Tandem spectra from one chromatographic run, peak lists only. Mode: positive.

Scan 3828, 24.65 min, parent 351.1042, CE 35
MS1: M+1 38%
strong (>30%): 333.128
medium (5-30%): 122.073 130.014 138.979 186.967 256.184 257.153 263.795 272.744 278.954 289.282 305.139 313.725 319.201 334.150
weak (<5%): 219.160 245.046 322.347

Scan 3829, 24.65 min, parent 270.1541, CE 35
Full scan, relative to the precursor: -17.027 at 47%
strong (>30%): 252.073
medium (5-30%): 153.024 252.969
weak (<5%): 225.182 229.064

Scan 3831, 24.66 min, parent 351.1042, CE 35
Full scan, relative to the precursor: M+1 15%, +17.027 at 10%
strong (>30%): 333.200
medium (5-30%): 130.136 139.072 189.005 257.303 279.216 287.070 305.199 306.961 309.329 313.811
weak (<5%): 122.034 289.119

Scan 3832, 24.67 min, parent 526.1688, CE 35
strong (>30%): 300.198 346.255 395.154 465.223 505.969
medium (5-30%): 227.145 291.095 320.016 364.161 377.174 382.255 408.118 421.788 427.984 456.138 482.257 490.319 508.531

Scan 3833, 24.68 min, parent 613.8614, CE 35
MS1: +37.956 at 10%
strong (>30%): 355.168 484.211
medium (5-30%): 356.266 466.400 485.174 595.279 596.273
weak (<5%): 498.725 569.360

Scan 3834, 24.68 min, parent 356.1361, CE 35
strong (>30%): 194.054
medium (5-30%): 175.943 177.023 224.917 338.047

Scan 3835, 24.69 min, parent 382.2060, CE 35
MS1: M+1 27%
strong (>30%): 132.088 133.025 263.105 365.170
medium (5-30%): 203.169 217.026 221.134 245.105 347.370
weak (<5%): 317.119 337.134 374.113

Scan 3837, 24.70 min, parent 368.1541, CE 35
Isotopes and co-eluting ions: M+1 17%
strong (>30%): 132.067
medium (5-30%): 206.199 350.131
weak (<5%): 169.911

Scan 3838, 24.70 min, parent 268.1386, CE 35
strong (>30%): 170.016 249.994
medium (5-30%): 126.038 136.057 148.102 151.048 152.044 212.155 222.141 226.781 232.173 232.965 240.190 247.877 252.950
weak (<5%): 145.942 194.047 222.974

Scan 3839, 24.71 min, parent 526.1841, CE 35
strong (>30%): 181.991 287.846 310.815 314.147 346.023 375.981 378.169 380.098 408.303 443.090 455.787 464.767 466.074 479.396 508.166 511.709
medium (5-30%): 188.008 482.251

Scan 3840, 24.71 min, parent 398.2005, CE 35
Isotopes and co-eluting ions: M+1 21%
strong (>30%): 132.062
medium (5-30%): 236.148 352.194 362.933 379.975 380.903

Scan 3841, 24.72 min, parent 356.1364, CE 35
strong (>30%): 193.937
medium (5-30%): 176.130 176.969 225.067 338.155

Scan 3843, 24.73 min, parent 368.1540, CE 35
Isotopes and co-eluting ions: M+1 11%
strong (>30%): 132.011
medium (5-30%): 188.102 189.203 206.116 350.102
weak (<5%): 170.076 327.292 331.946 333.159

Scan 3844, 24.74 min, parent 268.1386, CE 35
strong (>30%): 89.012 170.023 232.129 250.157 250.789
medium (5-30%): 120.919 126.027 135.934 177.917 205.054 212.191 222.112 226.800 233.052
weak (<5%): 110.979 151.145 182.050 240.244

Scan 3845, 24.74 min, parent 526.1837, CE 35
strong (>30%): 152.180 182.009 277.084 293.290 301.848 351.135 357.228 395.052 408.233 409.874 416.189 466.116 472.806 480.468 490.308 516.941
medium (5-30%): 350.132 455.826

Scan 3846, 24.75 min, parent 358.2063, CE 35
strong (>30%): 151.004
medium (5-30%): 196.113 312.744 340.419

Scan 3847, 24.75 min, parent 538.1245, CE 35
strong (>30%): 333.971 409.113
medium (5-30%): 231.015 305.988 317.067 520.174

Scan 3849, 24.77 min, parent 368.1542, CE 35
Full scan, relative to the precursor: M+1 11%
strong (>30%): 131.977
medium (5-30%): 170.037 188.050 206.022 237.091 350.116
weak (<5%): 180.975

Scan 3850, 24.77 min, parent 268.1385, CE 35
strong (>30%): 88.927 136.006 170.009 250.194 251.029
medium (5-30%): 196.100 210.021 232.165 232.983 252.013
weak (<5%): 151.963 193.205 240.281

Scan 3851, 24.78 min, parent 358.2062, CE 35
strong (>30%): 151.041
medium (5-30%): 313.099

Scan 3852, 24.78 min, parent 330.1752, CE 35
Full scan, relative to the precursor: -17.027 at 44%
strong (>30%): 312.901
medium (5-30%): 151.052 168.034 311.924

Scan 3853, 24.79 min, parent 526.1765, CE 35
strong (>30%): 300.347 375.061 482.162 495.145 507.532 508.200 517.256
medium (5-30%): 182.181 202.011 217.254 283.297 332.862 352.146 353.014 356.307 411.680 428.232 503.559

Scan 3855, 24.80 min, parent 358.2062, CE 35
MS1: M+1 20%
strong (>30%): 151.028
medium (5-30%): 313.013

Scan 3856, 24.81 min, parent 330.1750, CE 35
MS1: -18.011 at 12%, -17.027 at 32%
strong (>30%): 312.868
medium (5-30%): 151.042 168.028 311.860
weak (<5%): 295.052

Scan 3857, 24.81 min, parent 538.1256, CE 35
strong (>30%): 334.000 409.052
medium (5-30%): 231.074 306.041 317.128 520.131

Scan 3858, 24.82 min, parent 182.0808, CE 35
strong (>30%): 164.978
medium (5-30%): 135.985

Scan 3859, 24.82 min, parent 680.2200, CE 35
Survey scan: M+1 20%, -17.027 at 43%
strong (>30%): 298.891 306.853 364.663 471.047 662.163
medium (5-30%): 229.046 244.883 254.848 280.885 323.091 452.698 454.220 463.525 472.964 518.403 530.924 532.906 662.924

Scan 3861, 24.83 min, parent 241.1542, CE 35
strong (>30%): 196.008 223.155
medium (5-30%): 84.013 128.019 144.054 164.090 213.219
weak (<5%): 168.174

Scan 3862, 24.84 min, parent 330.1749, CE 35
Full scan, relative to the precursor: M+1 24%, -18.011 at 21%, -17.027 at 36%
strong (>30%): 312.740
medium (5-30%): 151.087 168.156

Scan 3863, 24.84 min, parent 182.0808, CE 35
strong (>30%): 164.957
medium (5-30%): 135.993

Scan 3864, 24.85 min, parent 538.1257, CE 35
strong (>30%): 334.017 409.064
medium (5-30%): 231.091 306.095 317.179 520.112

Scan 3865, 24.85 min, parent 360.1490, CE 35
strong (>30%): 150.919 151.936 153.124 324.396 325.000 342.084 342.912
medium (5-30%): 163.037 179.997 182.029 198.053 200.089 289.117 296.265 306.827 315.172 316.165 318.970

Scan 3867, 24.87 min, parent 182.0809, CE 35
strong (>30%): 164.947
medium (5-30%): 135.961

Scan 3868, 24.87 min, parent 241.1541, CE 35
strong (>30%): 128.053 196.067 223.059
medium (5-30%): 83.917 144.101 164.119
weak (<5%): 213.164

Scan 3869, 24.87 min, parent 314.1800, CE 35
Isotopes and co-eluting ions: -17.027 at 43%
strong (>30%): 132.057 279.076 296.143 297.069
medium (5-30%): 135.012 144.014 164.985 182.116 195.224 217.037 225.043 268.251 269.165 286.317 300.071 304.858 305.702 307.904

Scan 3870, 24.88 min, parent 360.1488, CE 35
strong (>30%): 150.977 152.086 153.125 315.045 324.258 324.960
medium (5-30%): 179.048 180.051 182.139 198.161 229.104 280.023 288.918 306.681 316.086 341.231 341.971 352.187

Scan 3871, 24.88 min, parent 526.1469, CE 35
strong (>30%): 182.051
medium (5-30%): 164.951 183.038 407.966 424.098 482.478 508.043
weak (<5%): 215.977 288.100 296.033 300.217 364.134 452.758

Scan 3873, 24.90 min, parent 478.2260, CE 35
strong (>30%): 182.027
medium (5-30%): 146.908 164.952 296.842

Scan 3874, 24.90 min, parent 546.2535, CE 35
strong (>30%): 181.975
medium (5-30%): 164.933 343.925 527.449 528.149
weak (<5%): 365.433

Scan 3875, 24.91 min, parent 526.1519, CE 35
strong (>30%): 182.136
medium (5-30%): 165.002 183.028 346.050 516.801
weak (<5%): 183.953 364.156 394.375

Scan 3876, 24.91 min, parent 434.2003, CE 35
strong (>30%): 182.048 302.176 335.228
medium (5-30%): 164.922 203.073 213.034 287.096 344.114 345.137
weak (<5%): 136.107 185.155 416.147

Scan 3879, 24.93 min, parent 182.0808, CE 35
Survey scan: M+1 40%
strong (>30%): 166.004
medium (5-30%): 137.038 165.026
weak (<5%): 147.021

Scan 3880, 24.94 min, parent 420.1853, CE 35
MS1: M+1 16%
strong (>30%): 181.997
medium (5-30%): 136.036 164.957

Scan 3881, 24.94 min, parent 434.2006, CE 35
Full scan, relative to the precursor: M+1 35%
strong (>30%): 182.061 302.171 335.262
medium (5-30%): 136.106 165.069 185.136 203.099 213.108 287.181 344.179 345.202
weak (<5%): 317.276

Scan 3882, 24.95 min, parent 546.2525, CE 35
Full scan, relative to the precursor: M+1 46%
strong (>30%): 182.091 527.934
medium (5-30%): 164.975 365.229 427.947

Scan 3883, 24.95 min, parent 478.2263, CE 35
strong (>30%): 182.009
medium (5-30%): 164.959
weak (<5%): 297.014

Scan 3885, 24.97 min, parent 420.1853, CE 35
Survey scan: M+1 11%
strong (>30%): 181.981
medium (5-30%): 136.056 164.999

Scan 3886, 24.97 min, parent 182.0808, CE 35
strong (>30%): 165.950
medium (5-30%): 137.067 164.949

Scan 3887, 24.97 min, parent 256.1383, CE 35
strong (>30%): 130.080 196.122 210.008 228.096 238.016 238.954
medium (5-30%): 123.941 125.957 131.068 142.066 184.149 193.196 208.024 212.129 214.923 221.133 233.028 240.103

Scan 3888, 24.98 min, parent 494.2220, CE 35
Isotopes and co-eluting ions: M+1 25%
strong (>30%): 150.989 182.069 312.785
weak (<5%): 165.047 476.140

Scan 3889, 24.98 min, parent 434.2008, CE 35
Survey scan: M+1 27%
strong (>30%): 182.015 302.257 335.201
medium (5-30%): 136.050 165.034 185.106 203.026 213.130 287.154 344.357 345.228
weak (<5%): 146.994 317.189

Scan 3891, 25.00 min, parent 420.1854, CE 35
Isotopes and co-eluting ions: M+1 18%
strong (>30%): 181.966
medium (5-30%): 136.005 164.953

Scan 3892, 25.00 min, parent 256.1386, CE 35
strong (>30%): 210.153 215.026 228.064 238.090 239.051
medium (5-30%): 130.076 144.096 165.005 167.131 178.053 183.077 195.104 196.016 197.167 211.954 214.063 218.248 220.167

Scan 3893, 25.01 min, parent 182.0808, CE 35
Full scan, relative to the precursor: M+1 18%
strong (>30%): 165.972
medium (5-30%): 137.051 165.061

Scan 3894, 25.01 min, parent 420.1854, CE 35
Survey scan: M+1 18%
strong (>30%): 181.983 183.011
medium (5-30%): 136.005 165.006 166.070 258.832
weak (<5%): 137.101 402.809

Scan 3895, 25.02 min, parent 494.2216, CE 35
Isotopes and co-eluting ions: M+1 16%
strong (>30%): 151.032 182.046 312.805

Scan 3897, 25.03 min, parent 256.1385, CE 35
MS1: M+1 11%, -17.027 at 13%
strong (>30%): 130.035 209.968 228.146 238.127 239.143
medium (5-30%): 109.041 121.960 130.989 135.968 139.086 149.107 158.102 166.173 194.129 196.085 208.149 211.902 226.214

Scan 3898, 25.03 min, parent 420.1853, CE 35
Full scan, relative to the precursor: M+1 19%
strong (>30%): 182.027 182.994
medium (5-30%): 136.110 165.065 166.071
weak (<5%): 136.953 303.164 403.193

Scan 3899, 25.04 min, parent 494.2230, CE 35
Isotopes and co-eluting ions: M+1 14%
strong (>30%): 151.044 181.980 312.971
medium (5-30%): 164.975
weak (<5%): 476.155

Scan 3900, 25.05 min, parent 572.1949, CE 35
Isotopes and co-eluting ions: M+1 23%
strong (>30%): 181.960
medium (5-30%): 164.966

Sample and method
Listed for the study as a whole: Petroselinum crispum, blank sample
Acquired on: LTQ-FT (Thermo Fisher Scientific)
Sample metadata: organism: Petroselinum crispum; treatment: greenhouse grown; cultivar: Paramount
Title: LC-MS analysis of parsley
